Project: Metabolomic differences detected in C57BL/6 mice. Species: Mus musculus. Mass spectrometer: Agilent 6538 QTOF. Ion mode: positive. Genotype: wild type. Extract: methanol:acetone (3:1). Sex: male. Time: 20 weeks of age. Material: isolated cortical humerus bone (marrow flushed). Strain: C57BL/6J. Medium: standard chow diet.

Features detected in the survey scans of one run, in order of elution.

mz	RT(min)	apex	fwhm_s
587.652	9.08	1.4e3	5
217.097	9.11	4.2e3	34
586.649	9.11	3.5e3	7
204.889	9.13	2.7e3	16
164.925	9.13	1.3e3	37
161.101	9.17	1.3e3	7
152.901	9.20	2.6e3	45
120.964	9.22	4.8e3	112
163.952	9.22	2.5e3	8
134.891	9.22	2.4e3	20
149.935	9.22	1.9e3	42
190.846	9.22	1.3e3	14
116.069	9.22	1.2e3	15
342.058	9.24	9.1e3	10
296.062	9.24	8.3e3	7
359.045	9.24	6.9e3	8
515.203	9.24	5.1e3	8
128.960	9.24	5.1e3	18
673.159	9.24	4.4e3	5
690.147	9.24	3.5e3	5
167.503	9.24	2.8e3	8
237.987	9.24	2.8e3	11
595.145	9.24	2.3e3	5
282.090	9.24	2.2e3	8
441.981	9.24	1.7e3	8
332.027	9.24	1.4e3	10
348.072	9.26	3.4e3	11
153.486	9.26	3.3e3	7
277.077	9.26	3.3e3	8
364.038	9.26	2.8e3	8
380.008	9.26	2.4e3	10
358.031	9.26	2.2e3	10
240.095	9.26	2.1e3	7
365.060	9.26	2.0e3	12
147.476	9.26	2.0e3	8
140.486	9.26	1.8e3	11
177.505	9.26	1.3e3	12
369.980	9.26	1.2e3	8
161.472	9.29	2.1e3	10
375.015	9.29	2.1e3	14
601.329	9.29	2.0e3	11
174.874	9.31	2.8e3	16
111.940	9.33	4.9e3	60
230.092	9.36	1.2e3	80
272.873	9.38	1.6e3	16
197.891	9.38	1.4e3	14
285.276	9.38	1.2e3	60
305.148	9.40	2.2e3	22
241.877	9.40	2.1e3	27
295.147	9.40	1.9e3	33
614.345	9.40	1.7e3	7
232.886	9.40	1.3e3	41
616.001	9.42	2.7e3	8
194.932	9.42	1.7e3	10
198.125	9.42	1.3e3	8
166.128	9.47	3.3e3	23
135.923	9.47	2.3e3	20
221.874	9.47	1.4e3	31
106.062	9.47	1.3e3	12
139.104	9.49	2.2e3	23
126.089	9.49	1.5e3	20
112.954	9.51	7.9e3	105
130.155	9.51	2.4e3	63
226.152	9.51	2.0e3	54
323.221	9.51	1.3e3	8
115.975	9.54	5.1e3	59
217.103	9.54	3.2e3	12
172.856	9.54	1.9e3	12
130.084	9.56	1.3e3	12
214.915	9.58	5.2e3	173
175.915	9.58	2.4e3	48
220.860	9.58	1.6e3	11
478.754	9.58	1.4e3	5
115.956	9.61	4.1e3	14
128.956	9.61	1.7e3	8
121.964	9.61	1.2e3	22
161.981	9.65	1.6e3	18
198.121	9.65	1.6e3	18
178.884	9.65	1.3e3	27
107.965	9.67	6.2e3	463
140.915	9.67	1.8e3	56
157.895	9.67	1.4e3	12
162.916	9.70	3.1e3	133
186.100	9.72	1.2e3	10
217.097	9.74	3.9e3	14
305.154	9.74	1.9e3	20
128.960	9.74	1.9e3	15
213.881	9.76	1.9e3	29
198.125	9.76	1.4e3	29
241.877	9.76	1.3e3	12
172.861	9.79	1.8e3	31
123.962	9.81	5.4e3	41
132.899	9.81	1.6e3	38
301.134	9.83	1.5e3	42
197.891	9.85	1.2e3	10
500.765	9.90	1.9e3	7
126.961	9.92	4.4e3	20
172.856	9.92	1.3e3	19
137.106	9.97	4.4e3	97
241.882	9.97	1.5e3	10
134.887	9.99	1.8e3	16
221.874	9.99	1.6e3	8
134.891	10.01	1.9e3	33
511.775	10.04	1.8e3	10
200.852	10.04	1.5e3	34
305.148	10.06	2.3e3	23
285.276	10.06	1.5e3	46
143.995	10.08	3.0e3	11
231.900	10.08	2.6e3	8
144.923	10.08	1.5e3	8
214.136	10.10	3.5e3	60
353.263	10.13	1.4e3	12
280.084	10.13	1.2e3	19
111.940	10.15	3.6e3	10
166.133	10.15	2.0e3	11
128.948	10.15	1.7e3	12
245.095	10.15	1.6e3	48
289.119	10.15	1.3e3	11
193.159	10.15	1.3e3	59
231.905	10.22	3.2e3	57
148.105	10.22	2.0e3	8
126.089	10.22	1.6e3	37
197.886	10.22	1.5e3	15
193.923	10.24	1.6e3	64
161.101	10.24	1.2e3	18
172.856	10.26	1.6e3	11
236.851	10.26	1.6e3	38
116.947	10.26	1.3e3	15
133.072	10.26	1.2e3	15
102.123	10.31	3.3e3	14
166.128	10.31	2.6e3	25
220.875	10.31	1.3e3	7
534.033	10.33	1.2e3	7
114.955	10.35	3.4e3	22
126.961	10.38	3.4e3	23
194.932	10.40	1.5e3	48
115.956	10.42	4.1e3	8
217.097	10.45	4.4e3	20
143.995	10.47	4.0e3	104
158.959	10.47	1.4e3	52
102.127	10.49	3.3e3	76
132.075	10.49	1.4e3	14
178.884	10.49	1.3e3	29
297.164	10.51	1.5e3	15
245.095	10.51	1.5e3	18
148.110	10.56	2.2e3	44
157.891	10.58	1.5e3	15
114.914	10.60	3.0e3	12
204.884	10.60	2.2e3	50
241.882	10.63	1.5e3	11
116.102	10.65	1.5e3	16
437.190	10.65	1.5e3	14
134.891	10.69	1.7e3	71
172.861	10.72	1.3e3	49
123.962	10.74	4.2e3	14
126.089	10.74	1.5e3	11
193.923	10.74	1.4e3	37
198.121	10.74	1.3e3	37
114.914	10.76	3.0e3	12
161.101	10.76	1.4e3	16
305.154	10.79	1.9e3	54
285.276	10.79	1.6e3	12
128.948	10.81	1.9e3	18
242.093	10.83	1.3e3	12
185.095	10.85	2.0e3	12
262.918	10.85	1.8e3	34
166.128	10.85	1.7e3	34
1559.909	10.85	1.5e3	730
217.097	10.88	3.6e3	35
230.092	10.88	1.3e3	29
179.904	10.90	1.2e3	20
115.956	10.92	2.9e3	25
186.105	10.92	1.5e3	15
116.106	10.94	1.2e3	14
116.928	10.97	1.3e3	23
112.046	10.99	1.3e3	19
120.968	11.01	3.1e3	8
231.900	11.04	2.6e3	10
213.886	11.04	1.7e3	22
126.961	11.06	2.9e3	23
172.856	11.08	1.2e3	22
185.095	11.10	2.7e3	12
128.948	11.10	1.8e3	12
305.148	11.10	1.7e3	20
137.102	11.13	3.9e3	5
170.069	11.13	1.9e3	11
285.271	11.13	1.6e3	40
143.991	11.15	2.5e3	16
126.965	11.17	2.8e3	23
184.883	11.22	4.6e3	192
111.940	11.22	3.0e3	33
213.881	11.22	1.9e3	19
166.133	11.29	2.0e3	11
109.073	11.29	1.5e3	61
213.886	11.31	2.0e3	27
111.943	11.31	2.0e3	10
285.276	11.31	1.6e3	10
611.082	11.31	1.5e3	5
104.954	11.31	1.3e3	30
305.154	11.35	2.1e3	40
353.263	11.35	1.7e3	53
220.932	11.35	1.4e3	10
114.955	11.38	2.9e3	38
285.271	11.38	1.7e3	10
248.893	11.40	2.4e3	76
137.106	11.42	3.9e3	20
156.887	11.44	7.7e3	293
140.915	11.49	1.7e3	59
157.886	11.51	1.4e3	15
193.159	11.53	1.3e3	16
102.123	11.56	2.0e3	19
632.843	11.56	1.3e3	7
126.124	11.56	1.3e3	12
213.881	11.58	1.4e3	22
123.962	11.60	2.9e3	33
166.128	11.60	2.1e3	23
193.923	11.60	1.7e3	19
126.961	11.65	2.8e3	30
245.095	11.65	1.6e3	29
197.910	11.65	1.2e3	48
217.097	11.67	4.1e3	31
297.164	11.69	1.8e3	22
114.914	11.72	2.9e3	7
285.271	11.74	1.9e3	31
114.088	11.74	1.4e3	26
200.852	11.74	1.3e3	22
161.977	11.76	1.9e3	97
116.928	11.76	1.5e3	14
115.975	11.78	2.4e3	10
295.147	11.83	2.1e3	56
102.127	11.85	1.9e3	12
137.106	11.88	3.7e3	20
285.276	11.88	1.6e3	11
166.128	11.90	1.7e3	61
174.874	11.90	1.7e3	23
137.958	11.92	3.7e3	10
120.968	11.92	3.0e3	30
226.948	11.92	2.3e3	69
102.123	11.92	1.7e3	26
231.905	11.94	2.9e3	140
353.256	11.94	1.6e3	18
161.101	11.94	1.4e3	8
141.953	12.01	2.9e3	109
143.991	12.03	2.5e3	18
148.110	12.03	1.8e3	65
164.925	12.06	2.2e3	110
139.100	12.08	1.3e3	15
200.852	12.08	1.2e3	16
241.877	12.10	2.0e3	16
546.092	12.10	1.4e3	10
123.962	12.13	2.3e3	10
226.152	12.13	1.4e3	50
243.936	12.13	1.3e3	41
102.951	12.15	2.2e3	90
217.097	12.17	4.3e3	37
126.124	12.17	1.8e3	67
215.083	12.17	1.3e3	31
245.095	12.19	1.6e3	14
158.959	12.19	1.5e3	20
285.271	12.22	2.0e3	30
289.119	12.22	1.5e3	26
246.857	12.26	1.5e3	16
120.968	12.31	2.9e3	19
143.991	12.33	3.0e3	15
231.900	12.33	2.5e3	14
128.948	12.33	1.3e3	14
172.856	12.35	1.2e3	44
319.219	12.37	1.3e3	25
240.839	12.37	1.3e3	65
564.109	12.40	2.0e3	5
239.234	12.40	1.6e3	11
120.964	12.44	3.2e3	31
124.959	12.47	4.0e3	7
140.956	12.47	1.7e3	8
143.995	12.49	2.7e3	67
381.291	12.49	1.2e3	65
572.708	12.51	1.4e3	8
114.914	12.58	2.0e3	30
102.127	12.58	1.8e3	11
245.095	12.58	1.2e3	16
425.210	12.58	1.2e3	46
213.886	12.60	1.6e3	52
140.915	12.62	1.4e3	15
160.176	12.65	1.6e3	38
581.715	12.65	1.3e3	5
130.998	12.67	1.8e3	150
285.276	12.69	2.0e3	20
197.910	12.69	1.3e3	33
111.940	12.72	2.8e3	34
590.319	12.78	1.7e3	10
116.928	12.78	1.5e3	38
102.127	12.85	1.6e3	25
213.881	12.87	1.2e3	8
217.103	12.90	3.4e3	12
213.886	12.90	1.2e3	18
110.941	12.97	2.0e3	57
128.948	13.01	1.5e3	12
193.991	13.01	1.4e3	11
102.123	13.03	1.8e3	10
607.931	13.06	1.7e3	7
607.734	13.06	1.5e3	8
161.977	13.08	2.1e3	10
244.915	13.08	1.6e3	27
126.961	13.10	1.9e3	23
152.901	13.10	1.4e3	12
282.897	13.15	1.6e3	18
121.086	13.17	1.3e3	16
137.106	13.19	3.3e3	52
245.095	13.21	1.3e3	25
220.932	13.24	1.4e3	8
138.097	13.31	9.0e3	11
241.877	13.31	1.5e3	33
166.128	13.31	1.3e3	15
288.918	13.35	1.4e3	50
112.954	13.37	4.3e3	18
114.955	13.40	1.6e3	10
138.101	13.42	8.3e3	11
226.152	13.42	1.5e3	20
244.910	13.46	1.7e3	10
634.349	13.46	1.3e3	10
143.991	13.49	2.0e3	14
243.936	13.49	1.3e3	38
162.912	13.51	1.6e3	12
213.886	13.51	1.4e3	19
109.073	13.51	1.2e3	26
139.104	13.53	1.5e3	22
111.940	13.60	1.7e3	35
205.900	13.62	1.7e3	19
110.941	13.62	1.6e3	54
114.088	13.62	1.3e3	49
123.962	13.67	2.8e3	23
353.263	13.67	2.0e3	99
285.276	13.67	1.9e3	40
267.113	13.67	1.2e3	44
217.103	13.76	4.4e3	41
130.155	13.78	1.6e3	35
217.097	13.87	3.8e3	15
381.291	13.87	1.3e3	30
297.164	13.87	1.3e3	79
173.076	13.90	1.2e3	14
120.964	13.92	2.8e3	60
102.123	13.94	1.5e3	11
220.932	13.94	1.5e3	27
137.106	13.96	3.4e3	35
139.100	13.96	1.2e3	12
305.148	14.08	1.5e3	15
139.104	14.08	1.2e3	11
166.128	14.12	1.7e3	14
245.095	14.12	1.7e3	11
158.972	14.12	1.5e3	14
285.276	14.15	2.0e3	15
130.998	14.17	1.5e3	38
141.957	14.19	1.9e3	7
217.103	14.21	3.3e3	15
285.271	14.21	1.8e3	26
294.896	14.24	2.0e3	12
114.951	14.30	1.6e3	10
134.891	14.33	1.3e3	14
111.943	14.33	1.3e3	16
245.095	14.35	1.5e3	31
193.972	14.35	1.3e3	10
305.154	14.37	1.6e3	19
270.912	14.37	1.2e3	46
220.932	14.37	1.2e3	7
137.958	14.40	2.0e3	18
231.900	14.40	2.0e3	12
158.972	14.40	1.5e3	11
138.101	14.42	6.6e3	10
161.101	14.46	1.6e3	7
162.123	14.46	1.3e3	84
111.940	14.51	1.6e3	38
102.127	14.51	1.3e3	16
218.915	14.51	1.3e3	22
166.133	14.51	1.3e3	20
141.953	14.55	3.0e3	33
212.140	14.58	1.7e3	8
267.113	14.60	1.3e3	41
137.106	14.65	2.3e3	20
161.977	14.65	1.5e3	59
243.936	14.65	1.4e3	44
138.097	14.74	7.9e3	42
381.291	14.74	1.2e3	46
226.948	14.76	2.8e3	79
204.884	14.76	1.3e3	22
120.968	14.78	2.4e3	12
220.932	14.78	1.4e3	27
285.276	14.80	2.3e3	15
114.951	14.80	2.3e3	19
143.995	14.80	1.9e3	48
126.961	14.80	1.4e3	22
137.962	14.87	2.4e3	38
231.905	14.87	2.1e3	46
143.991	14.96	1.5e3	22
137.958	15.08	2.0e3	23
158.976	15.08	1.5e3	8
217.097	15.10	4.7e3	61
176.926	15.12	1.4e3	20
125.984	15.14	2.0e3	22
110.941	15.14	1.9e3	49
116.928	15.14	1.3e3	20
